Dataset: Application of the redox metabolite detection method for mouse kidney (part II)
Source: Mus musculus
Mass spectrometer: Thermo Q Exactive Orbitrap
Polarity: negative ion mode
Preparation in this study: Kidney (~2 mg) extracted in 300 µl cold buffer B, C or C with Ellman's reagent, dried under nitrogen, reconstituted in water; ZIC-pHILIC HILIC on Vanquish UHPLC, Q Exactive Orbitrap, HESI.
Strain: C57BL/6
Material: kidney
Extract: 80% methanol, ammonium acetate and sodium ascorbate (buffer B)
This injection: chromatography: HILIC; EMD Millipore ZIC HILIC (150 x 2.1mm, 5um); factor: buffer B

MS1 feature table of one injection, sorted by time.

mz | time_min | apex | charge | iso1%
428.216 | 2.07 | 4.8e4 | - | -
608.357 | 2.07 | 4.6e4 | - | -
329.190 | 2.09 | 3.0e5 | 1 | 15
476.278 | 2.09 | 2.1e5 | - | -
433.236 | 2.09 | 2.1e5 | - | -
765.572 | 2.09 | 1.7e5 | - | -
239.165 | 2.09 | 1.4e5 | 1 | 22
606.341 | 2.09 | 1.2e5 | - | -
463.283 | 2.09 | 7.8e4 | - | -
191.108 | 2.09 | 7.8e4 | - | -
211.134 | 2.09 | 7.3e4 | - | -
484.328 | 2.09 | 7.0e4 | - | -
526.284 | 2.09 | 6.1e4 | - | -
316.042 | 2.09 | 6.1e4 | - | -
350.164 | 2.09 | 5.7e4 | - | -
254.031 | 2.09 | 5.6e4 | - | -
270.171 | 2.09 | 5.5e4 | - | -
315.138 | 2.09 | 4.9e4 | - | -
121.066 | 2.09 | 4.8e4 | - | -
228.051 | 2.09 | 4.8e4 | - | -
251.165 | 2.09 | 4.6e4 | - | -
571.290 | 2.12 | 2.5e5 | - | -
848.605 | 2.12 | 1.6e5 | - | -
313.056 | 2.12 | 1.4e5 | - | -
185.118 | 2.12 | 1.4e5 | - | -
464.315 | 2.12 | 1.3e5 | - | -
462.299 | 2.12 | 1.2e5 | - | -
486.344 | 2.12 | 9.4e4 | - | -
253.144 | 2.12 | 9.2e4 | - | -
457.235 | 2.12 | 7.7e4 | - | -
612.391 | 2.12 | 7.5e4 | - | -
221.118 | 2.12 | 7.3e4 | - | -
555.315 | 2.12 | 7.0e4 | - | -
386.212 | 2.12 | 6.9e4 | - | -
568.363 | 2.12 | 6.9e4 | 1 | 41
273.025 | 2.12 | 6.2e4 | - | -
315.036 | 2.12 | 5.4e4 | - | -
630.338 | 2.12 | 5.3e4 | - | -
855.594 | 2.12 | 5.3e4 | - | -
235.134 | 2.12 | 5.1e4 | - | -
626.370 | 2.12 | 4.6e4 | - | -
437.268 | 2.14 | 3.9e5 | 1 | 35
435.252 | 2.14 | 3.4e5 | 1 | 25
169.123 | 2.14 | 2.8e5 | - | -
270.117 | 2.14 | 2.3e5 | 1 | 22
460.328 | 2.14 | 2.2e5 | 1 | 29
570.342 | 2.14 | 1.5e5 | 1 | 30
258.117 | 2.14 | 1.5e5 | 1 | 23
479.298 | 2.14 | 1.4e5 | - | -
167.108 | 2.14 | 1.1e5 | - | -
125.900 | 2.14 | 8.2e4 | - | -
488.359 | 2.14 | 7.4e4 | - | -
450.263 | 2.14 | 7.1e4 | 1 | 38
111.009 | 2.14 | 6.7e4 | - | -
477.281 | 2.14 | 6.5e4 | - | -
481.236 | 2.14 | 6.2e4 | - | -
226.181 | 2.14 | 6.0e4 | - | -
434.240 | 2.14 | 5.9e4 | - | -
244.985 | 2.14 | 5.9e4 | - | -
522.356 | 2.14 | 5.0e4 | - | -
259.112 | 2.16 | 2.1e5 | - | -
395.257 | 2.16 | 6.5e4 | - | -
333.008 | 2.16 | 5.6e4 | - | -
155.108 | 2.17 | 3.5e5 | - | -
202.091 | 2.17 | 2.4e5 | - | -
436.284 | 2.17 | 2.1e5 | 1 | 20
244.155 | 2.17 | 1.7e5 | - | -
285.025 | 2.17 | 1.5e5 | - | -
153.092 | 2.17 | 1.4e5 | - | -
494.325 | 2.17 | 1.4e5 | 1 | 31
183.103 | 2.17 | 1.3e5 | - | -
290.116 | 2.17 | 1.2e5 | - | -
327.138 | 2.17 | 1.2e5 | - | -
149.097 | 2.17 | 9.8e4 | - | -
412.117 | 2.17 | 7.8e4 | 1 | 9
149.010 | 2.17 | 6.5e4 | - | -
243.014 | 2.17 | 6.3e4 | - | -
200.056 | 2.17 | 6.2e4 | - | -
225.113 | 2.17 | 6.1e4 | - | -
578.310 | 2.17 | 6.1e4 | - | -
540.330 | 2.17 | 5.9e4 | - | -
458.312 | 2.17 | 5.7e4 | - | -
96.287 | 2.17 | 5.6e4 | - | -
239.202 | 2.17 | 5.4e4 | - | -
602.310 | 2.17 | 4.8e4 | - | -
342.248 | 2.17 | 4.8e4 | - | -
234.158 | 2.17 | 4.6e4 | - | -
542.346 | 2.18 | 3.3e5 | 1 | 38
198.114 | 2.19 | 2.3e5 | - | -
301.158 | 2.19 | 1.2e5 | 1 | 24
181.087 | 2.19 | 7.4e4 | - | -
723.520 | 2.19 | 7.3e4 | - | -
184.961 | 2.19 | 6.7e4 | - | -
343.192 | 2.19 | 6.4e4 | - | -
431.218 | 2.19 | 6.3e4 | - | -
459.251 | 2.19 | 6.2e4 | - | -
210.113 | 2.19 | 5.5e4 | - | -
199.000 | 2.19 | 5.3e4 | - | -
290.143 | 2.19 | 4.8e4 | - | -
542.311 | 2.19 | 4.7e4 | - | -
229.144 | 2.19 | 4.7e4 | - | -
270.062 | 2.21 | 1.6e5 | 1 | 16
554.311 | 2.21 | 1.6e5 | - | -
91.040 | 2.21 | 6.1e4 | - | -
432.297 | 2.21 | 5.8e4 | - | -
238.036 | 2.23 | 8.6e4 | - | -
270.080 | 2.24 | 1.1e5 | - | -
96.985 | 2.24 | 1.0e5 | - | -
163.113 | 2.24 | 8.2e4 | - | -
199.134 | 2.24 | 7.8e4 | - | -
151.076 | 2.24 | 7.7e4 | - | -
187.098 | 2.24 | 6.9e4 | - | -
223.097 | 2.24 | 6.2e4 | - | -
806.597 | 2.24 | 6.1e4 | - | -
194.082 | 2.24 | 5.3e4 | - | -
166.023 | 2.24 | 5.2e4 | - | -
115.004 | 2.24 | 5.2e4 | - | -
153.997 | 2.24 | 5.0e4 | - | -
110.025 | 2.24 | 5.0e4 | - | -
371.066 | 2.24 | 4.6e4 | - | -
242.176 | 2.26 | 3.6e5 | 1 | 14
347.062 | 2.26 | 8.4e4 | - | -
141.092 | 2.26 | 1.5e5 | - | -
163.062 | 2.26 | 1.0e5 | - | -
125.097 | 2.26 | 6.4e4 | - | -
872.603 | 2.26 | 6.2e4 | - | -
281.139 | 2.26 | 5.7e4 | - | -
320.151 | 2.26 | 5.5e4 | - | -
72.993 | 2.26 | 5.2e4 | - | -
276.128 | 2.26 | 4.9e4 | - | -
285.207 | 2.26 | 4.7e4 | - | -
305.161 | 2.28 | 1.5e5 | 1 | 16
259.046 | 2.28 | 1.3e5 | - | -
277.156 | 2.29 | 1.0e5 | - | -
187.007 | 2.29 | 1.0e5 | - | -
113.061 | 2.29 | 9.5e4 | - | -
345.207 | 2.29 | 7.1e4 | - | -
199.098 | 2.29 | 7.0e4 | - | -
239.129 | 2.29 | 5.9e4 | - | -
373.151 | 2.29 | 5.1e4 | - | -
131.071 | 2.29 | 4.6e4 | - | -
283.046 | 2.29 | 4.6e4 | - | -
114.020 | 2.29 | 4.6e4 | - | -
313.119 | 2.31 | 1.9e5 | 1 | 24
186.114 | 2.31 | 3.1e5 | - | -
398.102 | 2.31 | 1.9e5 | 1 | 15
221.037 | 2.31 | 1.8e5 | - | -
169.087 | 2.31 | 1.0e5 | - | -
256.155 | 2.31 | 8.7e4 | - | -
133.014 | 2.31 | 5.9e4 | - | -
103.040 | 2.31 | 5.4e4 | - | -
173.009 | 2.31 | 5.4e4 | - | -
341.281 | 2.33 | 7.2e4 | - | -
262.057 | 2.34 | 1.7e5 | - | -
238.128 | 2.34 | 9.2e4 | - | -
145.123 | 2.34 | 8.2e4 | - | -
158.046 | 2.34 | 8.0e4 | - | -
249.070 | 2.34 | 6.6e4 | - | -
191.108 | 2.34 | 6.5e4 | - | -
130.095 | 2.34 | 6.3e4 | - | -
167.071 | 2.34 | 6.1e4 | - | -
279.081 | 2.34 | 6.0e4 | - | -
223.034 | 2.34 | 6.0e4 | - | -
211.098 | 2.34 | 4.9e4 | - | -
213.113 | 2.34 | 4.9e4 | - | -
228.051 | 2.36 | 3.6e5 | 1 | 15
136.040 | 2.36 | 3.1e5 | - | -
229.035 | 2.36 | 1.9e5 | - | -
243.171 | 2.36 | 1.9e5 | - | -
184.025 | 2.36 | 9.9e4 | - | -
268.155 | 2.36 | 9.3e4 | - | -
102.056 | 2.36 | 9.0e4 | - | -
254.140 | 2.36 | 7.8e4 | - | -
289.057 | 2.36 | 6.7e4 | - | -
896.602 | 2.36 | 5.0e4 | - | -
257.176 | 2.39 | 3.6e5 | 1 | 12
216.124 | 2.39 | 3.0e5 | - | -
214.036 | 2.39 | 2.5e5 | - | -
202.036 | 2.39 | 1.9e5 | - | -
145.077 | 2.39 | 1.4e5 | - | -
179.035 | 2.39 | 1.3e5 | - | -
170.028 | 2.39 | 7.9e4 | - | -
113.097 | 2.39 | 7.7e4 | - | -
243.044 | 2.39 | 7.4e4 | - | -
145.087 | 2.39 | 7.2e4 | - | -
227.129 | 2.39 | 6.4e4 | - | -
125.061 | 2.39 | 6.0e4 | - | -
139.076 | 2.39 | 5.9e4 | - | -
127.897 | 2.39 | 4.9e4 | - | -
96.977 | 2.41 | 3.5e5 | - | -
142.070 | 2.41 | 2.6e5 | - | -
212.020 | 2.41 | 2.5e5 | - | -
228.124 | 2.41 | 2.3e5 | - | -
186.059 | 2.41 | 2.2e5 | - | -
156.030 | 2.41 | 1.5e5 | - | -
214.054 | 2.41 | 1.4e5 | - | -
873.675 | 2.41 | 1.3e5 | - | -
226.036 | 2.41 | 1.3e5 | - | -
227.165 | 2.41 | 1.2e5 | - | -
273.091 | 2.41 | 1.0e5 | - | -
